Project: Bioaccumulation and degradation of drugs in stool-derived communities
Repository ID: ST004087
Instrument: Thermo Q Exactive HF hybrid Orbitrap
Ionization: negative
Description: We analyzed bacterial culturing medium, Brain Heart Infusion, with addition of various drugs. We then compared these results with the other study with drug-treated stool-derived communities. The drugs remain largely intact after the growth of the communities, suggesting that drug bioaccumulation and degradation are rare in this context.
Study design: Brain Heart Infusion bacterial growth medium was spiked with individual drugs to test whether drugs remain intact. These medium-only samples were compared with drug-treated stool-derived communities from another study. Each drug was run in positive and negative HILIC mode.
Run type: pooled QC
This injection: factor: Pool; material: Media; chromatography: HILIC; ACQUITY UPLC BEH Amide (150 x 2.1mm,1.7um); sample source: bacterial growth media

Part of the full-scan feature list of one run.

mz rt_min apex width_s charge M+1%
231.932 0.34 6.2e6 3 - -
115.920 0.34 2.1e6 1 - -
100.933 0.34 1.8e6 3 - -
190.928 0.34 5.3e6 9 1 3
257.035 0.34 4.6e6 1 1 8
91.003 0.34 3.5e6 16 - -
112.985 0.35 8.0e6 3 - -
404.840 0.35 5.0e6 2 1 16
402.843 0.35 2.7e6 2 1 16
408.834 0.36 1.7e6 2 1 16
429.054 0.40 2.2e7 2 1 20
543.047 0.40 2.8e6 2 - -
297.244 0.40 2.2e6 2 1 17
307.098 0.40 4.8e7 2 1 21
330.056 0.40 1.1e7 2 1 15
337.093 0.40 6.4e6 2 1 18
310.123 0.40 6.4e6 2 - -
283.119 0.40 1.9e6 2 - -
255.197 0.40 1.6e6 2 - -
253.145 0.41 2.8e6 2 - -
213.149 0.41 1.9e6 2 - -
375.276 0.41 1.6e6 2 - -
283.192 0.41 1.5e6 2 - -
144.045 0.42 1.3e7 2 1 8
355.104 0.42 2.9e6 2 - -
215.092 0.42 2.1e6 2 - -
242.140 0.42 2.1e6 1 - -
228.124 0.42 2.0e6 2 - -
166.050 0.42 1.6e6 2 - -
317.124 0.42 1.5e6 2 - -
99.044 0.42 1.5e6 2 - -
423.091 0.42 1.5e6 1 - -
243.124 0.42 1.4e6 2 - -
112.985 0.42 2.7e7 2 1 2
121.029 0.42 1.8e7 2 1 7
150.019 0.42 8.0e6 2 1 7
199.097 0.42 1.6e6 2 - -
136.040 0.42 1.6e6 2 - -
257.103 0.42 1.5e6 2 - -
158.924 0.43 1.2e7 2 - -
189.076 0.43 9.7e6 2 1 8
187.007 0.43 9.0e6 2 1 7
195.114 0.43 3.4e6 2 1 11
68.995 0.43 3.0e6 2 - -
188.986 0.43 2.3e6 2 - -
126.904 0.43 2.1e6 2 - -
160.920 0.43 1.5e6 2 - -
154.980 0.43 1.5e6 2 - -
203.002 0.43 1.4e6 2 - -
126.952 0.44 3.4e6 1 - -
358.150 0.44 1.5e6 2 - -
244.157 0.44 1.8e7 2 1 13
193.090 0.45 3.8e6 3 1 8
307.153 0.45 1.7e6 2 1 13
115.003 0.46 2.2e6 1 1 8
82.953 0.46 3.3e6 3 - -
115.003 0.47 4.3e6 1 1 4
61.987 0.47 3.2e6 3 - -
255.129 0.47 2.4e6 3 1 13
129.055 0.48 3.9e6 2 1 5
242.140 0.48 2.7e6 2 - -
228.124 0.49 4.5e6 2 - -
127.076 0.49 4.3e6 2 1 8
201.077 0.49 4.1e6 2 - -
171.066 0.49 2.9e6 2 1 8
289.130 0.49 1.5e6 2 1 13
253.062 0.49 1.4e6 2 1 19
130.087 0.49 3.5e6 3 - -
101.024 0.49 2.3e6 2 - -
145.086 0.49 1.9e6 2 - -
273.135 0.49 1.8e6 3 1 14
156.102 0.51 6.0e6 2 1 10
200.093 0.52 2.9e7 3 1 10
128.035 0.52 2.7e6 22 1 6
229.108 0.52 2.1e6 2 1 13
98.024 0.52 1.4e6 1 - -
112.985 0.53 2.1e7 4 1 2
200.129 0.53 9.3e6 2 1 10
137.024 0.53 3.2e6 4 1 7
127.039 0.53 1.9e6 4 1 7
68.995 0.53 1.7e6 4 - -
186.077 0.54 7.9e6 4 1 8
140.035 0.54 6.7e6 2 1 8
126.952 0.54 5.9e6 1 - -
307.073 0.54 2.6e6 2 - -
142.087 0.54 2.5e6 4 1 10
215.092 0.54 4.1e6 2 1 12
101.024 0.54 3.3e6 2 1 6
234.077 0.54 2.9e6 4 1 13
131.071 0.55 2.3e7 3 1 6
159.066 0.55 1.2e7 3 1 7
97.065 0.55 1.0e7 3 1 6
143.071 0.55 7.5e6 2 1 7
175.061 0.55 4.7e6 2 1 8
151.039 0.55 4.7e6 2 1 8
186.113 0.55 3.3e6 3 1 10
428.186 0.55 3.1e6 2 1 20
201.113 0.55 3.0e6 2 1 9
234.113 0.55 2.5e6 3 1 15
107.049 0.55 2.5e6 2 - -
187.097 0.55 2.1e6 2 1 9
167.046 0.55 1.7e6 2 - -
82.953 0.56 7.6e6 3 - -
84.950 0.56 3.0e6 2 - -
129.018 0.56 2.3e6 1 - -
173.081 0.56 2.6e6 2 1 9
115.003 0.57 3.3e7 2 1 5
145.050 0.57 4.1e6 2 1 7
71.013 0.58 3.8e6 3 - -
187.061 0.58 1.6e6 3 - -
117.055 0.58 2.5e7 5 1 5
89.024 0.59 1.0e7 1 1 4
165.055 0.59 3.6e6 4 1 10
218.049 0.60 1.4e6 6 1 9
161.045 0.61 2.2e6 5 1 7
112.985 0.61 1.1e7 3 - -
103.039 0.61 9.3e6 3 1 4
245.103 0.61 2.4e6 4 1 12
255.129 0.61 2.2e6 2 1 12
110.957 0.62 5.3e6 2 - -
244.157 0.62 3.3e6 2 1 16
259.109 0.62 2.5e6 6 1 14
110.975 0.63 2.8e6 2 - -
172.097 0.63 1.4e7 4 1 9
110.957 0.64 7.0e6 4 - -
130.087 0.64 2.4e6 12 - -
158.082 0.65 2.9e6 2 - -
145.050 0.67 1.9e6 3 1 7
187.861 0.67 1.4e6 7 - -
61.987 0.68 1.3e7 3 - -
216.877 0.68 2.3e6 5 - -
110.975 0.68 3.8e6 5 - -
158.045 0.68 1.6e6 7 1 7
61.987 0.69 1.6e7 1 - -
146.965 0.69 2.7e6 5 - -
241.899 0.70 1.9e7 4 - -
61.987 0.70 1.6e7 2 - -
214.880 0.70 7.4e6 5 1 3
129.055 0.70 4.5e6 7 - -
195.906 0.70 1.8e6 4 - -
158.082 0.71 1.1e7 3 1 8
144.066 0.71 4.3e6 1 1 8
89.024 0.72 1.7e7 1 1 4
61.987 0.73 1.6e7 2 - -
144.066 0.73 5.9e6 2 1 6
112.985 0.73 1.7e7 7 - -
129.055 0.73 8.3e6 2 - -
193.090 0.73 4.2e6 5 1 10
130.050 0.73 4.2e6 3 1 4
206.082 0.73 3.6e6 4 1 13
61.987 0.74 1.7e7 3 - -
217.052 0.74 1.7e6 3 1 10
165.040 0.75 4.7e6 3 1 6
101.024 0.75 2.5e6 3 1 6
247.063 0.75 2.3e6 3 1 9
161.081 0.75 2.0e6 5 1 9
112.985 0.76 1.4e7 8 - -
202.108 0.76 2.3e6 5 1 10
163.039 0.76 1.5e6 5 1 10
131.034 0.77 2.1e7 3 1 5
227.013 0.77 3.0e6 3 1 9
312.193 0.78 2.0e6 5 1 17
230.013 0.79 3.4e6 3 1 9
192.066 0.80 8.3e6 5 1 11
147.066 0.80 6.2e6 2 - -
183.082 0.80 1.3e8 4 1 10
111.019 0.80 2.9e7 1 1 10
182.076 0.80 2.9e6 4 - -
178.050 0.80 2.8e6 4 1 11
367.172 0.81 1.0e7 3 1 20
139.092 0.81 3.0e6 4 1 7
82.953 0.81 2.0e6 5 - -
236.093 0.81 1.5e6 9 - -
91.003 0.82 3.9e6 15 1 3
145.050 0.82 2.6e6 11 1 8
111.019 0.82 6.6e7 3 1 4
169.991 0.82 4.4e6 7 1 8
147.066 0.83 1.8e7 3 1 6
291.099 0.83 1.4e7 3 1 16
144.066 0.83 7.1e6 4 1 8
209.012 0.83 5.1e6 18 1 9
126.001 0.83 3.1e6 7 1 6
190.054 0.84 9.0e6 4 1 8
164.986 0.84 1.9e6 6 1 6
226.120 0.87 7.9e6 4 1 10
342.088 0.87 6.9e6 4 1 13
287.089 0.89 3.0e6 4 1 13
117.018 0.90 3.3e6 5 - -
281.124 0.90 3.1e6 5 - -
115.039 0.90 1.6e6 4 1 8
89.023 0.92 7.8e7 2 - -
241.119 0.92 5.0e7 5 1 12
173.045 0.92 5.2e6 8 1 7
483.246 0.92 3.3e6 4 1 25
240.135 0.92 2.4e6 9 1 17
244.082 0.92 1.6e6 5 1 20
331.115 0.92 1.4e6 2 1 14
144.029 0.92 3.8e6 2 - -
191.073 0.92 2.3e6 2 1 9
206.997 0.93 2.3e7 5 1 7
100.040 0.93 1.8e6 4 - -
117.018 0.94 7.3e7 1 1 5
112.985 0.94 1.4e7 4 - -
325.151 0.94 1.5e6 3 1 18
189.057 0.94 2.0e7 4 1 8
147.066 0.94 1.9e7 5 1 7
90.027 0.94 9.4e6 5 - -
188.061 0.94 4.8e6 4 1 7
243.968 0.94 3.4e6 5 - -
187.041 0.94 2.8e6 5 - -
89.024 0.95 2.6e8 4 1 0
218.103 0.95 2.2e7 4 1 10
136.991 0.95 2.1e6 7 - -
118.022 0.96 1.9e7 2 - -
73.029 0.96 1.3e7 2 1 4
336.130 0.96 3.7e6 4 1 16
437.214 0.96 1.5e6 3 1 16
117.018 0.99 5.2e8 5 - -
99.008 0.99 1.0e7 3 1 5
130.087 0.99 5.6e6 3 1 10
119.023 0.99 4.4e6 3 1 7
116.035 0.99 2.8e6 4 1 11
73.029 0.99 1.5e7 3 1 3
99.008 1.00 9.4e6 4 1 5
173.093 1.00 4.0e6 6 1 9
288.965 1.00 3.0e6 4 - -
257.028 1.00 2.8e6 5 - -
176.038 1.00 1.7e6 9 - -
216.944 1.00 1.5e6 6 - -
354.204 1.00 1.4e6 10 1 14
291.120 1.01 2.1e6 4 - -
116.995 1.02 1.1e7 5 - -
117.043 1.02 3.6e6 4 - -
112.985 1.03 1.2e7 5 - -
122.024 1.05 5.9e6 3 1 7
275.104 1.05 3.8e6 4 1 16
73.029 1.06 5.7e6 2 - -
89.024 1.06 5.5e7 5 - -
133.050 1.06 2.1e6 4 1 6
238.021 1.06 1.5e6 8 1 7
225.088 1.08 5.9e7 5 1 11
451.184 1.08 3.7e6 3 1 20
328.188 1.09 2.5e6 11 1 17
485.172 1.09 1.9e6 4 1 20
259.076 1.10 1.1e7 5 1 11
453.200 1.11 1.8e6 3 1 24
227.104 1.12 2.6e7 5 1 11
112.985 1.14 9.8e6 5 - -
212.056 1.15 1.7e6 4 1 10
188.056 1.15 1.5e6 10 1 7
103.003 1.15 2.8e6 3 1 3
117.019 1.19 9.7e6 6 - -
147.066 1.19 2.2e6 11 - -
291.099 1.19 2.0e6 6 1 20
112.985 1.20 8.1e6 3 - -
130.050 1.22 2.3e6 2 - -
340.188 1.22 1.9e6 14 1 19
274.120 1.23 3.5e6 7 1 16
130.050 1.27 1.8e7 2 - -
133.050 1.27 3.0e6 2 - -
145.061 1.27 1.8e6 4 1 6
164.071 1.27 2.8e6 8 1 13
207.077 1.27 2.3e6 7 1 11
204.087 1.27 2.1e6 7 1 8
102.055 1.27 1.6e6 3 1 4
130.050 1.30 2.0e7 4 1 5
88.040 1.30 2.6e6 6 1 4
222.077 1.30 1.6e6 7 1 12
78.918 1.32 2.8e6 5 - -
80.916 1.34 3.0e6 9 - -
253.093 1.35 1.5e6 8 1 11
133.050 1.36 2.6e7 3 - -
295.094 1.36 2.7e6 7 1 15
249.088 1.36 2.5e6 7 - -
258.098 1.36 1.9e6 11 - -
112.985 1.37 9.3e6 11 - -
159.077 1.37 1.8e6 6 1 7
116.071 1.38 3.5e6 6 1 5
188.092 1.38 1.5e6 16 1 11
225.088 1.39 2.3e7 5 1 11
261.088 1.39 5.1e6 8 1 13
133.050 1.42 3.4e7 11 1 6
87.008 1.42 1.5e6 2 - -
156.066 1.42 2.2e7 7 1 8
161.045 1.42 1.5e6 6 - -
256.094 1.44 1.6e6 7 - -
210.088 1.46 5.7e6 7 1 11
112.985 1.47 1.0e7 4 - -
184.061 1.47 1.5e6 7 1 9
212.056 1.48 3.7e6 5 1 12
89.024 1.48 3.3e6 8 - -
197.056 1.48 2.2e6 4 1 9
112.985 1.50 1.2e7 3 - -
228.055 1.54 2.5e6 6 1 6
168.033 1.54 1.7e6 7 1 6
112.985 1.54 1.5e7 3 - -
133.050 1.56 2.0e7 7 - -
228.033 1.56 1.8e6 6 - -
119.034 1.59 3.5e7 4 1 5
87.008 1.59 5.9e6 11 1 3
89.024 1.59 2.5e6 5 - -
194.996 1.60 5.7e6 6 1 5
326.172 1.60 4.1e6 6 1 14
361.162 1.60 2.5e6 5 1 15
151.006 1.60 1.5e6 5 - -
135.050 1.61 4.2e6 2 - -
568.299 1.62 1.8e6 4 1 28
375.177 1.63 1.4e6 7 - -
241.119 1.63 6.3e7 5 1 12
483.246 1.63 1.4e7 4 1 26
304.115 1.63 1.9e6 6 1 12
134.046 1.64 9.3e7 4 1 6
248.040 1.64 4.8e6 4 1 7
135.044 1.64 1.8e6 4 1 8
130.087 1.64 1.6e6 20 - -
355.112 1.65 4.0e6 5 1 13
87.008 1.65 3.2e6 3 - -
245.060 1.65 2.8e6 4 1 13
116.034 1.65 2.0e6 5 - -
363.105 1.66 2.4e6 3 1 13
184.072 1.66 2.0e6 4 1 7
485.189 1.67 1.2e7 3 1 21
331.079 1.68 2.4e6 4 1 13
489.130 1.68 1.5e6 3 1 20
91.003 1.68 4.2e6 56 - -
243.062 1.69 7.4e7 4 1 10
289.068 1.69 5.6e7 4 1 11
357.055 1.69 1.5e7 4 1 12
133.050 1.69 8.7e6 5 - -
279.039 1.69 7.8e6 4 1 10
377.120 1.69 5.3e6 4 1 17
111.019 1.69 1.6e6 1 - -
306.058 1.70 5.8e6 4 1 9
135.030 1.70 3.2e7 3 1 5
457.158 1.71 5.3e6 3 1 21
162.067 1.71 3.3e6 4 - -
276.099 1.71 2.9e6 3 1 13
300.099 1.71 2.6e6 4 1 18
204.087 1.71 1.7e6 6 1 9
111.019 1.71 1.6e6 5 - -
443.142 1.72 7.7e6 3 1 19
455.142 1.72 4.6e6 3 1 21
213.088 1.73 1.0e7 4 1 10
130.087 1.73 1.7e6 3 - -
134.046 1.73 1.5e7 2 - -
312.095 1.74 1.1e8 4 1 12
199.072 1.74 3.3e7 3 1 9
466.169 1.74 1.7e7 3 1 19
211.072 1.74 1.3e7 4 1 12
112.985 1.74 1.2e7 3 - -
478.169 1.74 8.0e6 3 1 22
380.083 1.74 6.1e6 5 1 13
480.185 1.74 5.6e6 3 1 22
266.090 1.74 4.6e6 4 1 12
541.173 1.74 1.7e6 3 1 27
329.085 1.75 2.6e6 4 1 12
400.147 1.75 2.0e6 6 1 15
206.997 1.75 1.9e6 4 1 7
112.985 1.75 1.1e7 6 - -
112.051 1.75 2.1e6 2 - -
259.130 1.75 1.7e6 4 1 16
302.066 1.76 4.9e6 4 1 12
249.055 1.76 1.6e6 4 - -
128.035 1.77 2.8e6 6 - -
161.045 1.78 5.5e6 3 - -
130.087 1.78 1.5e6 4 - -
190.928 1.79 2.0e6 20 - -
342.106 1.80 1.9e6 4 1 13
133.050 1.80 7.8e6 5 - -
194.103 1.81 9.4e6 4 1 8
133.050 1.83 7.4e6 3 - -
113.035 1.83 1.7e6 3 1 4
75.008 1.84 2.5e6 3 1 2
187.072 1.84 1.8e6 3 1 10
161.045 1.85 8.5e6 5 1 6
128.035 1.85 2.2e6 5 - -
75.008 1.86 2.4e6 7 1 2
291.099 1.89 2.5e6 3 1 16
275.104 1.90 9.8e6 3 1 16
312.157 1.90 3.3e6 3 1 13
503.215 1.90 3.5e6 3 1 28
290.115 1.90 2.8e6 3 1 15
341.097 1.92 7.2e6 5 1 13
290.100 1.92 1.6e6 5 - -
227.104 1.92 7.0e7 4 1 11
151.025 1.92 4.4e7 3 1 6
455.215 1.92 1.8e7 3 1 23
379.137 1.92 8.4e6 3 1 16
277.156 1.92 1.9e6 3 1 19
130.087 1.92 1.7e6 8 - -
183.113 1.92 1.5e6 4 1 10
112.985 1.93 1.1e7 6 - -
128.035 1.94 2.0e6 5 - -
542.226 1.94 2.0e6 3 1 31
130.087 1.94 1.6e6 3 - -
314.115 1.95 9.0e6 3 - -
407.167 1.95 1.9e6 4 1 18
293.049 1.98 4.1e6 6 1 9
133.050 1.98 3.4e6 7 - -
179.056 1.98 3.0e6 6 1 7
